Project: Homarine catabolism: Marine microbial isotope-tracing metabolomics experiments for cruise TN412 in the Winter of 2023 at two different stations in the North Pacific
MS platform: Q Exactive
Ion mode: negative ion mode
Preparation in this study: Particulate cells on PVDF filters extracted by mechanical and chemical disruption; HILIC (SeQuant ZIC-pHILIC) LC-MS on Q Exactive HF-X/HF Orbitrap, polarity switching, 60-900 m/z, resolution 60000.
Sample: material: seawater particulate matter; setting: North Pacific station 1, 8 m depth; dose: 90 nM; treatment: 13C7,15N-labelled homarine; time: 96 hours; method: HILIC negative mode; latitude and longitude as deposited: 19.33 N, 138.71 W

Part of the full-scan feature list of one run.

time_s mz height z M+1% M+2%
1240 61.017 1.5e5 - - -
1240 310.898 6.1e4 - - -
1240 312.398 5.3e4 - - -
1242 122.071 5.6e4 - - -
1242 208.949 4.1e4 - - -
1243 158.963 4.7e4 - - -
1244 117.020 7.8e4 - - -
1244 115.014 6.4e4 - - -
1244 177.041 4.6e4 - - -
1244 188.094 4.4e4 - - -
1245 93.045 4.6e4 - - -
1245 148.062 4.4e4 - - -
1247 61.018 9.9e4 - - -
1251 255.923 6.3e4 - - -
1251 312.897 4.5e4 - - -
1252 109.941 1.2e5 - - -
1252 157.011 4.3e4 - - -
1253 107.037 5.6e4 - - -
1254 116.928 4.1e5 - - -
1254 230.967 4.3e4 - - -
1256 61.001 3.3e5 - - -
1256 203.057 4.1e4 - - -
1258 256.923 6.8e4 - - -
1258 129.055 6.0e4 - - -
1259 94.992 3.2e5 - - -
1259 232.084 5.5e4 - - -
1259 132.039 5.1e4 - - -
1260 172.051 4.7e4 - - -
1261 124.014 5.3e4 - - -
1263 198.956 5.8e4 - - -
1263 162.030 5.1e4 - - -
1263 300.924 4.3e4 - - -
1263 219.088 4.2e4 - - -
1264 214.082 1.3e5 - - -
1264 87.019 5.0e4 - - -
1264 122.071 4.6e4 - - -
1264 212.018 4.3e4 - - -
1264 154.061 6.6e4 - - -
1264 242.105 4.2e4 - - -
1265 171.138 4.5e4 - - -
1266 61.002 1.2e5 - - -
1266 141.030 5.6e4 - - -
1266 155.036 5.1e4 - - -
1268 115.003 4.1e4 - - -
1269 61.001 4.2e5 - - -
1269 311.399 5.8e4 - - -
1269 93.028 4.6e4 - - -
1270 207.088 5.8e4 - - -
1270 99.055 5.5e4 - - -
1270 182.056 4.5e4 - - -
1271 76.987 4.1e5 - - -
1271 73.016 1.1e5 - - -
1271 148.112 4.6e4 - - -
1273 95.060 5.7e4 - - -
1274 61.017 1.5e5 - - -
1274 80.916 7.7e4 - - -
1274 115.050 4.6e4 - - -
1274 192.077 4.2e4 - - -
1275 123.019 1.2e5 - - -
1275 76.003 8.5e4 - - -
1275 243.100 5.5e4 - - -
1276 82.040 3.9e5 - - -
1276 84.019 1.5e5 - - -
1276 147.056 6.0e4 - - -
1276 72.992 5.9e4 - - -
1276 184.937 8.9e4 - - -
1276 117.019 8.2e4 - - -
1276 107.037 6.9e4 - - -
1276 165.041 6.5e4 - - -
1276 84.044 6.1e4 - - -
1276 93.045 5.3e4 - - -
1276 149.035 5.1e4 - - -
1276 96.044 4.4e4 - - -
1278 176.082 5.6e4 - - -
1278 226.074 4.1e4 - - -
1279 159.030 7.6e4 - - -
1279 310.898 7.2e4 2 61 -
1279 137.054 5.6e4 - - -
1280 93.008 3.4e5 - - -
1280 175.062 3.3e5 - - -
1280 149.046 2.3e5 - - -
1280 111.019 1.8e5 - - -
1280 96.008 1.2e5 - - -
1280 179.057 8.8e4 - - -
1280 169.051 7.4e4 - - -
1280 204.089 7.2e4 - - -
1280 148.062 5.8e4 - - -
1280 241.084 5.3e4 - - -
1280 220.084 4.8e4 - - -
1280 135.982 4.6e4 - - -
1280 171.139 4.5e4 - - -
1280 146.046 4.5e4 - - -
1281 61.115 1.7e5 - - -
1281 208.949 4.3e4 - - -
1282 217.073 5.5e4 - - -
1282 180.077 5.2e4 - - -
1282 96.019 5.0e4 - - -
1282 132.039 4.5e4 - - -
1284 61.017 2.3e5 - - -
1284 111.936 5.3e4 - - -
1284 219.089 5.2e4 - - -
1285 167.057 5.1e4 - - -
1285 129.030 4.7e4 - - -
1285 208.449 4.5e4 - - -
1287 186.933 5.2e4 - - -
1288 221.445 4.1e4 - - -
1289 137.940 2.5e5 - - -
1289 312.897 5.6e4 - - -
1289 255.923 4.2e4 - - -
1291 187.958 4.5e4 - - -
1292 92.032 8.7e4 - - -
1293 119.024 2.2e5 - - -
1293 220.938 4.2e4 - - -
1294 147.030 7.6e4 - - -
1294 153.030 4.3e4 - - -
1295 61.017 1.3e5 - - -
1295 172.051 5.8e4 - - -
1296 249.971 5.7e4 - - -
1298 61.001 3.6e5 - - -
1298 94.992 3.3e5 - - -
1299 94.979 3.7e5 - - -
1299 151.039 4.2e4 - - -
1300 107.037 4.9e4 - - -
1300 120.971 4.8e4 - - -
1300 250.963 4.8e4 - - -
1301 61.001 2.0e5 - - -
1301 123.030 6.3e4 - - -
1301 93.045 4.8e4 - - -
1303 206.952 1.1e5 - - -
1303 182.057 4.4e4 - - -
1304 61.027 9.5e4 - - -
1305 151.051 8.5e4 - - -
1305 187.958 4.8e4 - - -
1305 232.084 4.8e4 - - -
1305 239.105 4.2e4 - - -
1310 111.019 1.5e5 - - -
1310 108.044 5.1e4 - - -
1310 199.074 4.3e4 - - -
1310 169.051 4.2e4 - - -
1311 220.938 4.7e4 - - -
1311 78.918 4.7e4 - - -
1311 208.949 4.6e4 - - -
1311 139.937 4.3e4 - - -
1312 95.024 4.0e5 - - -
1312 61.002 1.0e5 - - -
1312 311.398 5.5e4 - - -
1313 116.034 4.7e4 - - -
1314 256.424 5.4e4 - - -
1314 158.963 5.4e4 - - -
1315 137.046 9.9e4 - - -
1315 128.034 4.7e4 - - -
1315 243.100 4.1e4 - - -
1316 127.050 1.2e5 - - -
1316 154.061 8.1e4 - - -
1317 110.035 3.8e5 - - -
1317 65.997 3.6e5 - - -
1317 98.024 3.4e5 - - -
1317 124.051 3.3e5 - - -
1317 162.067 2.7e5 - - -
1317 149.046 2.6e5 - - -
1317 111.019 2.1e5 - - -
1317 152.046 1.9e5 - - -
1317 113.035 1.6e5 - - -
1317 96.008 1.5e5 - - -
1317 139.050 1.4e5 - - -
1317 138.030 1.4e5 - - -
1317 110.024 9.9e4 - - -
1317 112.039 8.1e4 - - -
1317 93.045 6.5e4 - - -
1317 158.072 5.9e4 - - -
1317 115.014 5.5e4 - - -
1317 176.065 4.2e4 - - -
1317 283.638 4.2e4 - - -
1318 107.024 4.5e5 - - -
1318 121.040 3.5e5 - - -
1318 86.024 3.3e5 - - -
1318 97.040 3.0e5 - - -
1318 99.019 2.5e5 - - -
1318 111.055 2.4e5 - - -
1318 138.066 2.1e5 - - -
1318 140.046 1.8e5 - - -
1318 166.062 1.5e5 - - -
1318 146.035 1.5e5 - - -
1318 98.035 1.3e5 - - -
1318 84.008 1.1e5 - - -
1318 151.062 7.9e4 - - -
1318 255.923 6.6e4 - - -
1319 220.945 6.9e4 - - -
1319 112.051 4.7e4 - - -
1319 312.398 4.1e4 - - -
1321 85.003 5.2e4 - - -
1321 157.011 4.8e4 - - -
1322 76.987 3.3e5 - - -
1322 117.020 9.0e4 - - -
1322 228.089 8.0e4 - - -
1322 71.013 7.0e4 - - -
1323 164.046 1.7e5 - - -
1323 150.030 1.4e5 - - -
1323 137.054 6.2e4 - - -
1323 119.035 5.4e4 - - -
1323 129.055 5.4e4 - - -
1323 78.918 5.3e4 - - -
1323 111.936 4.1e4 - - -
1324 207.088 4.5e4 - - -
1325 147.056 7.4e4 - - -
1325 94.040 5.5e4 - - -
1325 254.924 5.2e4 - - -
1326 208.949 6.4e4 - - -
1326 120.971 4.3e4 - - -
1327 94.979 3.5e5 - - -
1327 142.040 8.1e4 - - -
1327 212.018 4.3e4 - - -
1327 96.019 4.1e4 - - -
1329 155.036 5.3e4 - - -
1329 93.028 5.3e4 - - -
1331 117.020 1.0e5 - - -
1331 72.008 7.9e4 - - -
1331 141.030 6.8e4 - - -
1331 85.040 6.5e4 - - -
1331 122.071 6.4e4 - - -
1331 263.912 4.4e4 - - -
1331 164.065 4.1e4 - - -
1332 128.034 4.3e4 - - -
1332 85.003 4.3e4 - - -
1332 174.940 4.1e4 - - -
1332 135.038 4.1e4 - - -
1333 94.992 3.5e5 - - -
1334 76.990 3.9e5 - - -
1334 69.008 2.6e5 - - -
1334 61.017 1.9e5 - - -
1334 132.019 9.0e4 - - -
1334 171.138 6.3e4 - - -
1334 155.045 4.7e4 - - -
1337 172.051 7.9e4 - - -
1337 146.054 7.9e4 - - -
1337 149.054 6.2e4 - - -
1337 255.100 5.3e4 - - -
1337 182.056 4.1e4 - - -
1338 94.029 1.7e5 - - -
1339 116.024 1.9e5 - - -
1339 117.020 1.0e5 - - -
1339 190.062 5.6e4 - - -
1339 139.937 4.9e4 - - -
1339 199.074 4.5e4 - - -
1339 123.055 3.4e5 - - -
1339 137.035 2.1e5 - - -
1339 67.029 1.9e5 - - -
1339 61.004 7.8e4 - - -
1339 221.943 4.8e4 - - -
1339 158.055 4.7e4 - - -
1339 118.004 4.4e4 - - -
1339 146.024 4.4e4 - - -
1339 230.105 4.3e4 - - -
1340 124.051 3.6e5 - - -
1340 125.035 3.0e5 - - -
1340 175.062 2.9e5 - - -
1340 100.039 9.1e4 - - -
1340 84.027 8.7e4 - - -
1340 176.082 6.3e4 - - -
1340 210.078 5.9e4 - - -
1340 230.955 4.9e4 - - -
1340 153.030 4.9e4 - - -
1341 177.041 5.5e4 - - -
1341 229.084 4.2e4 - - -
1343 89.013 1.6e5 - - -
1343 146.072 1.3e5 - - -
1343 143.035 7.5e4 - - -
1343 207.088 6.1e4 - - -
1343 121.059 4.1e4 - - -
1344 108.019 3.4e5 - - -
1344 147.067 2.7e5 - - -
1344 187.062 1.9e5 - - -
1344 144.056 1.8e5 - - -
1344 202.073 1.6e5 - - -
1344 120.019 1.4e5 - - -
1344 190.073 1.3e5 - - -
1344 178.062 1.1e5 - - -
1344 179.057 1.0e5 - - -
1344 126.030 9.4e4 - - -
1344 205.073 8.7e4 - - -
1344 147.030 8.1e4 - - -
1344 107.037 8.1e4 - - -
1344 164.082 7.7e4 - - -
1344 95.060 6.7e4 - - -
1344 176.057 6.3e4 - - -
1344 217.073 5.8e4 - - -
1344 96.019 5.6e4 - - -
1344 232.084 5.6e4 - - -
1344 119.035 5.1e4 - - -
1344 129.030 5.1e4 - - -
1344 148.062 5.0e4 - - -
1344 168.041 4.7e4 - - -
1344 178.073 4.7e4 - - -
1345 114.019 1.2e5 - - -
1345 200.057 7.0e4 - - -
1345 196.062 5.4e4 - - -
1345 254.924 4.1e4 - - -
1346 100.985 7.1e4 - - -
1346 208.949 5.6e4 - - -
1346 186.933 4.1e4 - - -
1348 93.008 4.0e5 - - -
1348 189.078 2.5e5 - - -
1348 161.046 2.2e5 - - -
1348 108.056 1.2e5 - - -
1348 159.030 8.6e4 - - -
1348 97.003 7.1e4 - - -
1348 199.062 7.0e4 - - -
1348 203.057 6.5e4 - - -
1348 158.035 6.4e4 - - -
1348 162.078 6.3e4 - - -
1348 226.073 6.3e4 - - -
1348 162.030 5.7e4 - - -
1348 192.077 4.9e4 - - -
1348 96.044 4.9e4 - - -
1348 243.100 4.4e4 - - -
1348 92.026 4.2e4 - - -
1348 256.424 4.1e4 - - -
1350 92.013 4.9e4 - - -
1350 99.055 4.8e4 - - -
1350 237.089 4.8e4 - - -
1350 189.041 4.2e4 - - -
1351 169.051 5.6e4 - - -
1352 164.065 4.3e4 - - -
1352 219.088 4.2e4 - - -
1352 109.941 8.9e4 - - -
1352 94.040 6.4e4 - - -
1352 111.936 4.7e4 - - -
1352 141.066 4.6e4 - - -
1355 116.034 4.2e4 - - -
1356 174.974 4.5e4 - - -
1357 176.046 6.6e4 - - -
1357 241.085 4.3e4 - - -
1358 219.088 4.1e4 - - -
1359 123.030 4.8e4 - - -
1360 191.057 9.6e4 - - -
1360 107.037 5.7e4 - - -
1360 108.044 4.2e4 - - -
1360 263.912 4.1e4 - - -
1361 190.062 4.7e4 - - -
1362 151.039 5.1e4 - - -
1363 214.080 1.3e5 - - -
1363 220.938 5.8e4 - - -
1363 101.035 5.7e4 - - -
1363 168.041 5.0e4 - - -
1363 69.016 4.5e4 - - -
1363 226.905 4.3e4 - - -
1364 94.004 1.1e5 - - -
1364 72.992 7.0e4 - - -
1364 207.088 6.9e4 - - -
1365 85.003 4.5e4 - - -
1368 123.055 2.3e5 - - -
1368 94.029 1.1e5 - - -
1368 135.019 6.9e4 - - -
1368 146.054 6.5e4 - - -
1368 119.035 6.1e4 - - -
1368 229.084 4.4e4 - - -
1368 168.041 4.1e4 - - -
1369 312.897 5.5e4 - - -
1370 149.035 6.9e4 - - -
1370 185.046 5.0e4 - - -
1370 157.011 5.0e4 - - -
1373 98.035 9.9e4 - - -
1373 115.050 4.8e4 - - -
1373 107.037 4.7e4 - - -
1373 182.057 4.3e4 - - -
1373 189.041 4.1e4 - - -
1377 116.927 3.5e5 - - -
1379 61.002 1.4e5 - - -
1380 156.908 4.4e4 - - -
1381 263.912 4.2e4 - - -
1382 61.997 3.5e5 - - -
1382 212.017 4.2e4 - - -
1384 221.938 6.3e4 - - -
1386 214.081 1.2e5 - - -
1387 310.898 6.7e4 - - -
1388 133.984 2.8e5 - - -
1388 311.897 9.7e4 - - -
1389 221.439 4.7e4 - - -
1390 248.966 7.1e4 - - -
1390 255.923 5.7e4 - - -
1391 187.958 6.5e4 - - -
1392 158.963 6.3e4 - - -
1392 122.035 2.4e5 - - -
1392 66.009 1.4e5 - - -
1392 193.073 4.3e4 - - -
1392 318.887 4.2e4 - - -
1394 311.399 6.5e4 - - -
1394 220.938 5.3e4 - - -
1395 300.924 4.2e4 - - -
1396 312.398 6.2e4 - - -
1396 256.922 4.5e4 - - -
1396 256.424 4.1e4 - - -
1397 191.975 1.9e5 - - -
1397 261.913 4.5e4 - - -
1398 135.982 4.9e4 - - -
1403 94.029 9.6e4 - - -
1405 127.014 4.3e4 - - -
1406 134.981 3.2e5 - - -
1407 148.961 2.0e5 - - -
1410 242.933 5.3e4 - - -
